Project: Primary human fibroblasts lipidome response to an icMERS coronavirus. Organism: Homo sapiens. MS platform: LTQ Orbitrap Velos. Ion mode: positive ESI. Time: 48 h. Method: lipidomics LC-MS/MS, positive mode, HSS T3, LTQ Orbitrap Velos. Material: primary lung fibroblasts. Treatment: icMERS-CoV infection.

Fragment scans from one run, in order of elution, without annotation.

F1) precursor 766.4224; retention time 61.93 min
x = [146.9815,184.0733,185.0767,186.0777,187.0814,264.2690,625.5143,707.4961];
rel_int = [5.07,100.00,23.32,20.14,3.65,8.18,2.31,3.09];

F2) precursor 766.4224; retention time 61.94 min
x = [184.0003,184.9588,186.0122,264.2849,378.3632,406.3838,586.6767,625.5724,707.5829,723.7089];
rel_int = [61.38,19.20,21.52,16.37,14.98,10.85,18.63,85.21,100.00,12.84];

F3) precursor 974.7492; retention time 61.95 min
x = [173.8514,184.0734,224.9787,225.8442,264.2671,265.9888,266.9893,424.8300,465.7607,651.6527];
rel_int = [5.61,50.63,22.50,6.32,8.51,13.02,100.00,5.53,5.55,5.46];

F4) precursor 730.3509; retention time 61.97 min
x = [184.0589,339.2876,340.3022,364.3463,392.2977,393.3185,712.6859,713.6575];
rel_int = [10.44,22.45,18.08,3.70,100.00,71.78,8.71,20.37];

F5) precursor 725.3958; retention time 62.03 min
x = [333.3516,340.0362,350.7751,351.4014,601.6945,666.5835,707.2384,708.4087];
rel_int = [29.17,20.17,4.65,100.00,3.88,2.79,3.84,32.18];

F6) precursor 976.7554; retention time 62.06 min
x = [632.7237,633.7499,634.8215,651.7117,652.7681,795.9445,796.8840,958.8312,959.5698];
rel_int = [10.71,22.69,38.01,2.79,5.79,2.05,2.79,100.00,3.12];

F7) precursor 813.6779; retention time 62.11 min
x = [184.0325,185.0563,628.6689,629.6611,651.8699,672.7490,752.7374,753.6567,754.6911,795.8469];
rel_int = [100.00,7.36,8.78,9.06,6.18,8.26,6.07,41.55,15.34,13.28];

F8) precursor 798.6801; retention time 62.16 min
x = [184.0163,184.9728,618.7638,656.6954,657.7126,738.6766,739.6852,754.7344,755.6138,780.8481];
rel_int = [100.00,9.38,6.98,4.59,27.95,6.07,12.94,5.32,3.55,22.86];

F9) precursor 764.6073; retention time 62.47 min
x = [124.9997,184.0733,185.0769,186.0776,294.3152,640.5988];
rel_int = [2.81,100.00,23.72,10.15,24.51,2.19];

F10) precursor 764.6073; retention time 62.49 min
x = [184.0248,185.0273,186.0279,294.3120,579.6902,623.6823,639.7350,640.7162];
rel_int = [100.00,22.40,11.44,9.48,3.28,3.38,3.85,8.17];

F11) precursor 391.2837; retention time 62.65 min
x = [113.0265,148.9264,166.9368,261.1911,279.1034,299.3323,373.3784];
rel_int = [26.73,100.00,27.27,10.14,90.72,2.17,3.45];

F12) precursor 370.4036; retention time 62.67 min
x = [338.4184,352.4343,353.3580];
rel_int = [14.18,100.00,6.29];

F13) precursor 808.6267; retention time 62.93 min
x = [121.1010,146.9818,184.0733,294.3154,392.2920,417.3359,419.3519,603.5323,625.5144,749.5009];
rel_int = [2.55,9.74,86.08,3.58,17.86,100.00,4.52,5.08,15.15,8.80];

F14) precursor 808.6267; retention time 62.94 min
x = [184.0732,390.3621,392.3575,417.4036,625.6561,667.7699,748.7668,749.7078,750.6888,790.8181];
rel_int = [7.73,5.40,100.00,57.18,9.64,18.36,6.43,43.63,9.82,15.86];

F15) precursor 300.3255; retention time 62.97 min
x = [165.1403,190.2217,214.0886,240.2953,244.1672,252.1841,258.2567,264.2210,282.3475,283.2625];
rel_int = [2.45,12.70,2.50,2.38,4.16,5.63,6.74,3.48,100.00,67.43];

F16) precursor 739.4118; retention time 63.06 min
x = [340.0338,347.4025,365.3758,399.3562,614.7491,615.7132,680.6127,720.9316,721.7905,722.4857];
rel_int = [28.71,31.40,100.00,3.70,3.56,5.47,3.55,7.42,12.03,22.79];

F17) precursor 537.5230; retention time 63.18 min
x = [141.0784,155.0871,225.2632,239.3028,263.2748,281.2505,297.2930,504.0837,519.5865,520.2572];
rel_int = [22.68,21.83,21.86,17.93,31.05,100.00,35.11,15.67,35.82,30.59];

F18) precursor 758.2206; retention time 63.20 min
x = [149.0448,184.0733,221.0843,225.0429,281.0511,299.0617,341.0176,355.0699,359.0285,415.0367];
rel_int = [44.38,100.00,33.20,21.33,62.89,57.67,43.63,34.01,44.51,40.58];

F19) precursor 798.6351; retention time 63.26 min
x = [184.0178,264.2752,265.2588,266.2611,615.7564,616.7304,617.7730,618.7861,635.7697,739.6362];
rel_int = [100.00,15.03,18.60,10.77,16.09,18.86,36.62,6.52,8.39,6.46];

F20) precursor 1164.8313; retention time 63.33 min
x = [577.4763,660.8161,678.9784,722.8483,787.0177,821.7061,893.0820,972.8749,1105.2020,1147.0363];
rel_int = [17.54,57.13,24.11,21.34,16.35,17.36,15.55,16.55,36.79,100.00];

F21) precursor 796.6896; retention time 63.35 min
x = [124.9997,184.0734,252.2688,253.2723,264.2686,265.2718,266.2744,282.2792,283.2824,617.6423];
rel_int = [3.39,91.89,12.98,8.04,100.00,71.63,6.89,11.65,8.27,4.72];

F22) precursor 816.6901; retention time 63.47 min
x = [98.9839,124.9997,184.0733,185.0768,186.0776];
rel_int = [2.19,8.88,100.00,25.37,14.12];

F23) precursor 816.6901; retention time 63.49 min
x = [183.9981,185.0071,186.0231,631.6799,675.8126,757.6773,798.8388];
rel_int = [100.00,30.98,18.36,6.34,8.41,7.58,28.39];

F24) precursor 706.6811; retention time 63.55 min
x = [184.0117,454.3738,565.6688,579.4927,580.4450,630.7155,648.7255,649.8239,688.9069,689.8013];
rel_int = [53.22,4.54,13.85,17.96,29.17,100.00,93.60,3.77,10.19,4.52];

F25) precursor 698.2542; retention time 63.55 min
x = [147.0658,149.0450,167.0555,207.0326,221.0846,225.0431,239.0952,281.0513,295.1033,299.0620];
rel_int = [10.61,65.38,12.10,16.76,100.00,90.48,39.65,41.11,10.40,40.19];

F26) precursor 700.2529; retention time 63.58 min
x = [149.0448,221.0844,222.0850,223.0808,225.0429,227.0392,239.0949,281.0510,295.1030,299.0619];
rel_int = [61.91,100.00,27.91,30.20,78.37,22.80,36.60,30.93,28.83,28.00];

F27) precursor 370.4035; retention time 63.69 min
x = [111.0981,114.1135,147.0672,149.0840,150.1416,208.1436,281.1617,306.3548,310.7058,328.3634];
rel_int = [55.18,100.00,55.52,55.86,46.48,79.35,44.65,67.68,55.76,50.68];

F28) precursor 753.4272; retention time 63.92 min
x = [340.0656,361.4343,379.4163,735.1475,736.0126,736.6171];
rel_int = [21.64,34.42,100.00,3.17,5.18,18.16];

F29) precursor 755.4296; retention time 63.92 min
x = [339.9849,342.0777,361.4380,362.3881,363.3772,379.3636,380.4307,695.4879,737.8520,738.5949];
rel_int = [20.15,26.90,29.05,23.11,31.20,100.00,47.44,13.94,17.86,28.91];

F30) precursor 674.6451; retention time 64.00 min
x = [313.3297,387.3383,389.3807,614.6122,638.7798,639.8026,656.6863,657.6372];
rel_int = [3.38,8.90,2.67,2.40,5.86,11.86,100.00,65.14];

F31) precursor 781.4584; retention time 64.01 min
x = [120.9659,146.9817,164.0083,184.0733,404.3053,413.3117,597.4815,598.4916,737.5444,738.5486];
rel_int = [19.41,37.94,31.27,100.00,14.48,15.55,12.77,12.30,21.53,14.79];

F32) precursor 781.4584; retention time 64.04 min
x = [389.4280,390.4053,392.3509,393.3622,597.6417,721.6132,722.6740,737.7089,738.6614,763.8032];
rel_int = [24.50,22.57,65.33,27.49,19.87,100.00,52.39,96.29,68.99,19.74];

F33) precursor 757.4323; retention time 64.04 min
x = [184.0173,379.4534,380.4414,381.4371,573.6093,696.9871,697.6323,698.5604,738.6669,739.6552];
rel_int = [29.69,13.73,31.32,35.62,18.58,17.83,100.00,49.10,27.64,15.58];

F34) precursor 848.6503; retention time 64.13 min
x = [183.9981,552.4885,662.8851,663.7338,665.8125,707.8594,788.7521,789.7123,805.7421,839.4720];
rel_int = [100.00,4.25,5.66,20.14,3.41,5.76,8.76,42.74,6.07,2.94];

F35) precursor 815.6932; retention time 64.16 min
x = [183.9991,185.0008,186.0065,797.7779];
rel_int = [100.00,12.05,3.72,17.98];

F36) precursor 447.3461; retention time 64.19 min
x = [85.0697,99.0547,141.0620,148.9780,167.0500,289.1116,307.1987,431.1911];
rel_int = [26.15,21.26,89.55,10.02,2.28,100.00,42.48,3.50];

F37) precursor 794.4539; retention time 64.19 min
x = [124.9996,146.9816,184.0732,264.2683,307.2996,589.5560,611.5444,735.5284];
rel_int = [3.03,11.01,100.00,16.61,2.69,3.04,2.40,9.36];

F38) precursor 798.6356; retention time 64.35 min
x = [183.9971,184.9265,615.7747,635.7575,657.7098,737.7055,738.6957,739.6202,755.8386];
rel_int = [100.00,3.15,2.46,2.40,9.84,2.38,22.74,20.23,2.29];

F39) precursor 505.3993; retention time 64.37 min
x = [123.0373,407.4856,421.5049,431.2846,447.5028,462.5139,487.5698,488.5221,496.8230,497.5021];
rel_int = [4.86,6.96,5.99,7.79,12.31,5.28,100.00,7.79,13.46,7.06];

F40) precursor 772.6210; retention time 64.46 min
x = [184.0250,378.3262,504.4250,508.5464,631.7797,711.7187,712.6547,713.6317,753.9572,754.7903];
rel_int = [100.00,2.24,8.31,2.20,5.87,3.73,34.50,15.05,2.24,3.79];

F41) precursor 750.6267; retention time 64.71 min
x = [146.9818,184.0733,185.0768,186.0776,626.5836];
rel_int = [3.28,100.00,24.04,8.50,33.18];

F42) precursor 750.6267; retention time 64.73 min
x = [184.0083,185.0139,186.0581,361.4282,364.3104,390.3140,609.7450,626.7214,705.6979,732.7653];
rel_int = [100.00,29.54,9.35,2.58,4.51,7.04,2.56,59.72,19.90,4.43];

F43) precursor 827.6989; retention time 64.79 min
x = [183.9896,184.9900,686.7347,768.7334,809.7849];
rel_int = [100.00,2.71,10.86,7.85,28.98];

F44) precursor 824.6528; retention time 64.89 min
x = [184.0268,264.2429,292.3029,643.7935,644.7994,661.7831,683.7310,764.7687,765.6978,781.7033];
rel_int = [100.00,13.77,15.44,46.75,26.29,14.42,18.37,13.18,32.89,34.77];

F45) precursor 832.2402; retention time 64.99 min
x = [149.0448,221.0844,225.0430,281.0511,285.0096,299.0617,341.0176,344.9764,355.0700,359.0284];
rel_int = [100.00,98.49,55.91,99.76,94.63,94.48,49.15,38.50,98.68,49.24];

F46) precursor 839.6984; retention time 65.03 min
x = [183.9953,656.7949,762.6287,779.7609,780.7048,792.6533,821.7733];
rel_int = [100.00,6.12,10.80,9.80,48.66,17.68,33.42];

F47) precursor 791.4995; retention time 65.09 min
x = [184.0090,184.9954,186.0016,321.9804,417.4700,435.4884,606.6495,666.7262,667.8033,772.8522];
rel_int = [100.00,16.59,5.21,7.41,18.60,29.00,15.44,8.42,5.04,6.98];

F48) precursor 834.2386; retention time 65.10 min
x = [149.0446,184.0732,221.0842,225.0426,281.0513,285.0099,299.0609,355.0698,356.0701,357.0669];
rel_int = [29.15,100.00,24.84,14.07,23.38,18.88,21.09,42.29,20.08,26.98];

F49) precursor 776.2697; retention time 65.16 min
x = [184.0525,185.0502,221.1312,223.0870,295.1907,297.1434,370.2713,371.1810,652.7757,759.1812];
rel_int = [100.00,18.59,8.11,7.31,6.96,6.99,4.81,11.30,53.81,7.75];

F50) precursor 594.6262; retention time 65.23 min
x = [95.0851,239.2366,254.2841,267.2678,272.2946,295.2994,310.3084,323.3307,536.5754,576.6057];
rel_int = [5.46,25.55,71.11,38.97,9.53,34.94,13.10,16.63,37.41,100.00];

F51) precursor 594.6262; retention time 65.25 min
x = [239.2442,254.2660,267.2855,295.2598,310.3618,323.3866,536.6487,559.8177,576.7269,577.6296];
rel_int = [8.14,11.74,10.65,10.93,7.72,8.52,88.23,10.63,100.00,54.20];

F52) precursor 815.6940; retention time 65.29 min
x = [183.9970,184.9932,186.0353,797.7935];
rel_int = [100.00,12.12,3.44,18.69];

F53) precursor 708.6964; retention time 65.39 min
x = [409.3570,411.5006,437.4553,575.6707,603.6710,632.7065,650.6920,663.5358,690.7224,691.7593];
rel_int = [20.02,9.97,3.06,3.62,9.95,92.24,100.00,14.21,7.75,7.51];

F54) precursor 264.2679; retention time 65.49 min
x = [70.0803,109.1493,120.9886,132.1059,133.1474,147.1235,172.1688,245.2259,246.1963,247.2147];
rel_int = [9.99,17.04,9.78,100.00,67.04,12.35,10.98,14.03,36.87,34.57];

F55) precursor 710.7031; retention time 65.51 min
x = [564.9614,565.6675,586.6708,587.6695,634.7372,652.7490,654.6136,665.4203,692.9172,693.6778];
rel_int = [13.01,100.00,11.58,30.03,27.93,58.98,66.85,13.02,26.07,11.66];

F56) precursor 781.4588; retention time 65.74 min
x = [340.0913,389.4797,407.4531,763.9738,764.6523];
rel_int = [16.88,46.56,100.00,4.60,11.32];

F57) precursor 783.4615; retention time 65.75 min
x = [389.4388,390.4474,391.4466,407.4683,408.4879,409.4500,723.6144,724.6924,765.6094,766.5238];
rel_int = [46.29,34.28,43.90,100.00,76.32,72.80,90.28,41.67,25.95,23.34];

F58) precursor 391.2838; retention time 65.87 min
x = [71.0882,113.0468,148.9739,166.9811,261.1023,277.8271,279.1498,373.3234];
rel_int = [10.75,22.89,100.00,28.12,11.49,2.16,88.82,3.35];

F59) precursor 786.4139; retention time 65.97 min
x = [183.9901,339.3323,364.2749,392.2996,395.4149,448.3903,474.4397,726.6304,727.6677,768.7516];
rel_int = [100.00,3.50,4.42,74.71,26.37,18.97,3.61,8.83,5.01,15.26];

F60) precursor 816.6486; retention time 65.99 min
x = [183.9943,184.9906,185.9307,632.6330,675.7031,676.7024,758.6556,799.7511];
rel_int = [100.00,17.74,2.97,2.51,2.54,44.04,4.48,7.59];
